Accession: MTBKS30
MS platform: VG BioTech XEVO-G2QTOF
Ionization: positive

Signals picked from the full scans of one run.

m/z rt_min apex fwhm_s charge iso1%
169.975 6.79 1.6e2 2 - -
481.230 6.80 2.1e2 2 - -
616.302 6.80 1.8e2 2 - -
223.988 6.80 1.8e2 2 - -
142.121 6.80 1.7e2 2 - -
481.212 6.80 1.6e2 2 - -
184.984 6.80 3.8e2 3 - -
130.008 6.80 1.5e2 1 - -
113.015 6.80 1.5e2 3 - -
153.127 6.81 2.3e2 1 - -
149.131 6.81 1.2e2 2 - -
421.251 6.81 1.2e2 2 - -
295.228 6.81 2.0e2 2 - -
186.979 6.81 1.4e2 3 - -
171.138 6.81 1.3e2 1 - -
355.096 6.81 1.2e2 1 - -
510.192 6.81 1.2e2 2 - -
441.296 6.81 1.7e2 3 - -
516.262 6.81 1.4e2 3 - -
542.234 6.82 1.4e2 2 - -
158.004 6.82 1.3e2 1 - -
111.521 6.82 2.2e2 2 - -
567.207 6.82 1.6e2 1 - -
109.102 6.82 1.2e2 3 - -
521.199 6.83 1.6e2 2 - -
190.958 6.83 1.1e2 8 - -
228.192 6.83 2.3e2 3 - -
501.201 6.83 1.9e2 4 - -
558.244 6.83 1.9e2 2 - -
439.245 6.83 1.5e2 5 - -
607.148 6.83 1.2e2 5 - -
566.204 6.84 3.4e2 4 - -
393.251 6.84 2.5e2 5 - -
510.181 6.84 1.4e2 3 - -
154.990 6.84 1.4e2 6 - -
355.103 6.84 1.2e2 7 - -
501.187 6.85 2.6e2 4 - -
603.174 6.85 1.4e2 3 - -
567.196 6.85 1.1e2 4 - -
422.242 6.86 2.4e2 4 - -
403.221 6.89 1.8e2 6 - -
295.218 6.89 1.3e2 3 - -
647.298 6.89 3.1e2 4 - -
156.988 6.89 1.5e2 6 - -
130.965 6.89 1.4e2 9 - -
228.196 6.90 3.7e2 2 - -
519.216 6.90 3.6e2 3 - -
675.322 6.90 2.4e2 3 - -
89.507 6.90 1.8e2 3 - -
295.226 6.90 1.7e2 4 - -
648.309 6.90 1.4e2 1 - -
532.322 6.90 3.4e2 5 1 28
675.337 6.90 2.5e2 3 - -
669.218 6.90 2.2e2 2 - -
673.329 6.90 2.2e2 3 - -
199.137 6.90 1.7e2 3 - -
160.097 6.90 1.2e2 2 - -
584.269 6.91 4.1e2 3 1 30
184.984 6.91 2.1e2 5 - -
131.534 6.91 1.5e2 3 - -
670.206 6.91 1.2e2 2 - -
689.360 6.92 4.1e2 5 - -
423.286 6.92 2.6e2 3 1 36
199.133 6.92 2.3e2 6 - -
405.284 6.92 2.0e2 2 - -
690.351 6.92 1.8e2 2 - -
169.974 6.92 1.5e2 2 - -
181.122 6.92 4.0e2 3 - -
188.959 6.92 1.4e2 3 - -
504.294 6.92 1.3e2 6 - -
669.235 6.93 2.6e2 3 - -
337.267 6.93 1.6e2 3 - -
668.207 6.94 2.3e2 3 - -
293.211 6.94 2.0e2 2 - -
169.978 6.94 1.6e2 4 - -
239.164 6.94 1.5e2 5 - -
188.956 6.94 1.2e2 3 - -
301.284 6.94 1.2e2 3 - -
141.983 6.96 1.7e2 2 - -
142.122 6.96 2.0e2 8 - -
148.059 6.96 1.4e2 3 - -
181.123 6.96 1.2e2 2 - -
527.192 6.96 1.5e2 2 - -
343.228 6.97 1.2e2 3 - -
91.504 6.97 1.2e2 2 - -
295.225 6.97 1.1e2 2 - -
90.506 6.97 2.5e2 4 - -
630.265 6.97 2.0e2 1 - -
113.016 6.97 1.8e2 4 - -
102.033 6.97 1.6e2 2 - -
449.108 6.98 1.7e2 2 - -
182.960 6.98 1.6e2 5 - -
190.956 6.99 1.5e2 2 - -
533.230 6.99 2.6e2 1 - -
128.949 6.99 2.1e2 1 - -
223.986 6.99 2.1e2 1 - -
158.159 6.99 1.2e2 1 - -
158.150 6.99 2.7e2 3 - -
149.927 6.99 1.6e2 1 - -
355.106 7.00 1.6e2 2 - -
130.050 7.00 1.5e2 4 - -
183.135 7.00 1.3e2 4 - -
295.227 7.00 1.3e2 2 - -
186.955 7.01 2.1e2 12 - -
184.980 7.01 2.1e2 2 - -
449.101 7.01 1.1e2 2 - -
223.063 7.02 2.9e2 3 - -
130.968 7.02 2.1e2 4 - -
149.131 7.02 1.1e2 3 - -
128.951 7.05 1.9e2 3 - -
112.518 7.05 1.8e2 4 - -
156.989 7.05 1.5e2 3 - -
94.044 7.05 1.4e2 4 - -
521.268 7.05 2.8e2 2 - -
449.108 7.05 1.8e2 3 - -
539.271 7.06 4.2e2 2 - -
449.115 7.06 1.2e2 3 - -
199.174 7.06 1.2e2 3 - -
169.977 7.06 2.0e2 3 - -
147.929 7.07 1.8e2 1 - -
295.230 7.07 1.6e2 2 - -
186.957 7.08 1.5e2 1 - -
163.043 7.08 3.0e2 1 - -
139.987 7.08 2.7e2 5 - -
110.019 7.09 3.2e2 12 - -
293.213 7.09 2.4e2 5 - -
151.035 7.09 1.5e2 1 - -
183.138 7.09 2.0e2 1 - -
186.980 7.09 1.4e2 2 - -
167.139 7.09 1.3e2 2 - -
91.503 7.10 1.4e2 1 - -
169.980 7.10 1.2e2 2 - -
128.949 7.10 1.8e2 2 - -
199.168 7.10 1.8e2 9 - -
147.929 7.10 1.6e2 1 - -
94.046 7.10 1.5e2 2 - -
141.983 7.10 1.5e2 4 - -
355.098 7.11 1.5e2 1 - -
158.023 7.11 1.3e2 3 - -
81.520 7.11 1.2e2 2 - -
102.032 7.11 1.1e2 2 - -
131.534 7.11 1.1e2 1 - -
184.985 7.11 4.0e2 13 - -
214.088 7.11 1.5e2 2 - -
167.145 7.11 1.1e2 2 - -
90.505 7.11 2.9e2 5 - -
423.301 7.11 1.1e2 2 - -
111.519 7.12 3.0e2 2 - -
169.977 7.12 2.0e2 1 - -
142.122 7.12 2.0e2 1 - -
140.994 7.12 1.1e2 1 - -
224.165 7.12 1.4e2 1 - -
295.223 7.13 1.3e2 2 - -
158.003 7.13 1.4e2 2 - -
197.153 7.13 1.3e2 4 - -
188.954 7.14 2.0e2 1 - -
481.229 7.14 1.2e2 1 - -
184.990 7.14 2.0e2 3 - -
589.205 7.15 1.5e2 1 - -
171.994 7.15 1.4e2 2 - -
102.034 7.15 1.7e2 2 - -
149.931 7.15 1.5e2 4 - -
355.099 7.15 1.4e2 3 - -
337.274 7.15 1.2e2 2 - -
91.505 7.16 1.6e2 3 - -
167.144 7.16 1.8e2 3 - -
169.972 7.16 1.8e2 2 - -
183.137 7.16 1.3e2 1 - -
156.987 7.16 1.1e2 2 - -
481.227 7.17 1.6e2 1 - -
255.193 7.17 1.5e2 1 - -
171.991 7.17 1.3e2 2 - -
199.165 7.17 1.6e2 3 - -
158.001 7.17 1.2e2 3 - -
182.961 7.17 1.2e2 3 - -
130.967 7.17 2.0e2 1 - -
293.203 7.17 1.5e2 1 - -
171.139 7.17 1.1e2 4 - -
529.185 7.18 1.8e2 4 - -
537.213 7.18 1.6e2 1 - -
151.034 7.18 1.5e2 1 - -
149.131 7.18 1.5e2 3 - -
111.521 7.18 2.8e2 4 - -
148.058 7.18 1.4e2 2 - -
113.017 7.19 2.4e2 1 - -
190.955 7.19 1.3e2 3 - -
131.534 7.19 1.6e2 3 - -
449.117 7.19 1.4e2 3 - -
185.154 7.19 1.3e2 3 - -
186.979 7.19 1.2e2 6 - -
130.008 7.20 1.3e2 6 - -
343.229 7.23 1.1e2 3 - -
199.169 7.23 1.5e2 4 - -
182.984 7.23 1.3e2 4 - -
449.110 7.24 2.2e2 4 - -
99.080 7.24 1.2e2 2 - -
468.239 7.24 3.0e2 5 - -
530.314 7.24 3.0e2 4 1 31
267.197 7.24 1.4e2 4 - -
507.221 7.25 1.6e2 2 - -
